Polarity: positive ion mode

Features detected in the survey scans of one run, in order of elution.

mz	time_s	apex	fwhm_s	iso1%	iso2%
115.970	929	3.8e1	20	-	-
664.666	929	2.5e1	5	-	-
645.617	929	1.9e1	4	-	-
273.171	929	1.4e1	3	-	-
510.501	929	4.2e1	21	-	-
241.895	929	1.3e1	3	-	-
554.567	930	3.9e1	5	-	-
582.606	930	3.1e1	3	-	-
335.323	930	2.0e1	6	-	-
100.966	930	1.3e1	5	-	-
136.023	930	1.2e1	6	-	-
102.512	930	1.1e1	7	-	-
720.724	930	1.0e1	5	-	-
578.569	931	4.9e1	4	-	-
574.534	931	3.7e1	5	55	-
540.547	931	3.5e1	5	51	-
142.993	931	2.8e1	6	-	-
928.223	931	1.0e1	4	-	-
718.720	931	1.0e1	5	-	-
105.958	931	8.1e0	3	-	-
538.536	931	5.2e1	15	-	-
620.616	931	3.3e1	7	-	-
616.584	931	3.2e1	14	-	-
602.575	931	3.0e1	5	-	-
496.487	931	2.9e1	10	-	-
101.011	931	2.6e1	15	-	-
317.293	931	1.7e1	4	-	-
715.190	931	1.7e1	5	-	-
734.742	931	1.3e1	5	-	-
530.468	931	1.2e1	4	-	-
487.393	931	1.2e1	5	-	-
515.361	931	1.1e1	5	-	-
628.579	932	2.4e1	3	-	-
498.506	932	2.3e1	3	-	-
555.571	932	1.8e1	4	-	-
114.021	932	1.6e1	7	-	-
634.631	932	3.9e1	10	-	-
284.915	932	3.4e1	7	-	-
644.614	932	2.8e1	9	-	-
508.490	932	2.8e1	11	-	-
520.489	932	2.6e1	8	-	-
619.594	932	2.4e1	5	-	-
494.480	932	2.3e1	11	-	-
413.267	932	1.3e1	6	-	-
594.592	933	4.7e1	8	-	-
608.614	933	4.4e1	11	-	-
548.529	933	4.2e1	6	-	-
686.650	933	2.6e1	9	-	-
630.590	933	2.3e1	5	-	-
579.565	933	2.2e1	6	-	-
690.678	933	1.8e1	4	-	-
597.625	933	1.6e1	4	-	-
550.536	933	5.0e1	6	-	-
522.503	933	4.0e1	6	-	-
610.623	933	2.9e1	4	-	-
676.679	933	2.1e1	5	-	-
114.018	933	1.7e1	12	-	-
526.534	934	3.8e1	5	-	-
593.278	934	3.7e1	3	-	-
618.593	934	3.1e1	14	-	-
631.592	934	1.9e1	5	-	-
500.530	934	1.5e1	3	-	-
636.649	934	3.9e1	13	-	-
484.486	934	3.0e1	9	-	-
508.497	934	2.5e1	6	-	-
614.565	934	2.3e1	5	-	-
591.566	935	2.7e1	4	-	-
474.322	935	2.6e1	3	-	-
508.278	935	7.1e0	3	-	-
384.349	935	5.0e1	3	-	-
554.558	935	4.6e1	5	-	-
186.987	935	4.1e1	11	-	-
656.607	935	2.4e1	12	-	-
927.246	935	2.2e1	6	-	-
677.679	935	1.9e1	7	-	-
716.679	935	1.2e1	5	-	-
694.721	935	1.0e1	3	-	-
241.884	935	9.9e0	6	-	-
182.964	936	5.2e1	6	-	-
581.594	936	2.3e1	7	-	-
521.478	936	2.0e1	4	-	-
157.090	936	1.4e1	4	-	-
113.017	936	4.3e1	4	-	-
588.555	936	3.2e1	5	-	-
619.592	936	2.4e1	6	-	-
570.495	936	1.5e1	4	-	-
223.993	937	4.1e1	13	-	-
596.607	937	4.1e1	16	-	-
146.986	937	2.9e1	8	-	-
506.478	937	1.8e1	2	-	-
651.654	937	1.8e1	5	-	-
497.495	937	1.5e1	3	-	-
559.510	937	1.2e1	5	-	-
533.482	937	1.2e1	5	-	-
594.606	937	5.0e1	8	-	-
620.606	937	4.7e1	14	-	-
604.579	937	3.7e1	18	-	-
698.663	937	1.3e1	4	-	-
101.969	937	1.1e1	7	-	-
391.295	937	1.0e1	5	-	-
553.545	938	3.4e1	3	-	-
563.533	938	3.0e1	10	-	-
572.530	938	1.8e1	8	-	-
668.607	938	1.7e1	7	-	-
673.643	938	1.5e1	7	-	-
453.785	938	1.5e1	9	-	-
105.963	938	9.1e0	7	-	-
704.696	938	2.3e1	3	-	-
494.463	938	2.1e1	4	-	-
138.982	938	1.7e1	3	-	-
716.188	938	1.2e1	3	-	-
522.513	939	3.1e1	3	-	-
565.549	939	2.8e1	8	-	-
614.540	939	2.8e1	5	-	-
660.645	939	2.4e1	7	-	-
607.606	939	2.3e1	5	-	-
658.629	939	2.3e1	3	-	-
570.483	939	1.5e1	5	-	-
657.628	939	1.3e1	5	-	-
516.462	939	1.2e1	3	-	-
646.622	939	3.3e1	3	-	-
642.602	939	2.3e1	5	-	-
509.497	939	2.0e1	6	-	-
470.471	939	1.7e1	5	-	-
575.524	939	1.7e1	3	-	-
703.692	939	1.6e1	5	-	-
124.092	939	9.1e0	4	-	-
608.613	940	4.0e1	5	-	-
610.624	940	3.8e1	6	-	-
664.683	940	3.5e1	4	-	-
570.597	940	1.8e1	7	-	-
429.408	940	1.6e1	8	-	-
524.514	940	4.4e1	5	-	-
560.526	940	3.0e1	6	-	-
652.679	940	2.8e1	4	-	-
539.544	940	2.2e1	2	-	-
100.956	940	9.5e0	5	-	-
660.637	941	3.4e1	8	-	-
565.561	941	2.7e1	6	-	-
244.896	941	1.2e1	3	-	-
678.673	941	2.8e1	6	-	-
507.266	941	2.4e1	4	-	-
102.095	941	1.2e1	7	-	-
112.520	942	4.7e1	4	-	-
636.645	942	4.1e1	11	-	-
628.588	942	2.8e1	4	-	-
581.583	942	2.7e1	5	-	-
597.613	942	2.0e1	6	-	-
699.651	942	1.2e1	4	-	-
562.536	942	4.7e1	26	-	-
652.664	942	3.3e1	7	-	-
245.888	942	2.8e1	10	-	-
690.685	942	2.6e1	5	-	-
407.338	942	2.3e1	7	-	-
182.202	942	1.3e1	7	-	-
497.492	942	1.2e1	4	-	-
147.948	942	7.0e0	3	-	-
536.519	943	5.2e1	15	57	-
141.989	943	5.1e1	6	-	-
588.553	943	4.6e1	29	-	-
594.596	943	4.6e1	4	-	-
523.504	943	2.4e1	2	-	-
600.539	943	2.4e1	4	-	-
714.694	943	1.6e1	4	-	-
393.303	943	1.1e1	6	-	-
228.216	943	8.1e0	5	-	-
522.505	943	3.7e1	10	-	-
786.521	943	2.6e1	7	-	-
715.199	943	2.5e1	9	-	-
635.626	943	2.2e1	9	-	-
313.280	943	1.6e1	5	-	-
385.361	943	1.0e1	3	-	-
759.495	944	2.1e1	4	-	-
685.635	944	1.2e1	13	-	-
843.546	944	1.2e1	6	-	-
732.718	944	9.1e0	4	-	-
170.101	944	8.6e0	4	-	-
551.546	944	3.5e1	7	-	-
624.635	944	3.3e1	9	-	-
581.589	944	3.0e1	2	-	-
688.671	944	2.9e1	11	-	-
583.599	944	1.6e1	4	-	-
101.011	944	1.5e1	9	-	-
570.623	944	1.3e1	5	-	-
553.564	945	2.9e1	5	-	-
165.998	945	1.6e1	6	-	-
117.964	945	1.4e1	5	-	-
503.426	945	1.1e1	4	-	-
273.268	945	1.0e1	5	-	-
510.507	945	3.7e1	6	-	-
560.532	945	3.6e1	3	-	-
603.557	945	3.0e1	8	-	-
649.646	945	3.0e1	3	-	-
563.530	945	2.8e1	5	-	-
605.598	945	2.7e1	3	-	-
512.509	945	2.7e1	5	-	-
541.547	945	2.2e1	12	-	-
102.090	945	1.1e1	7	-	-
384.358	946	3.2e1	6	-	-
645.611	946	1.7e1	4	-	-
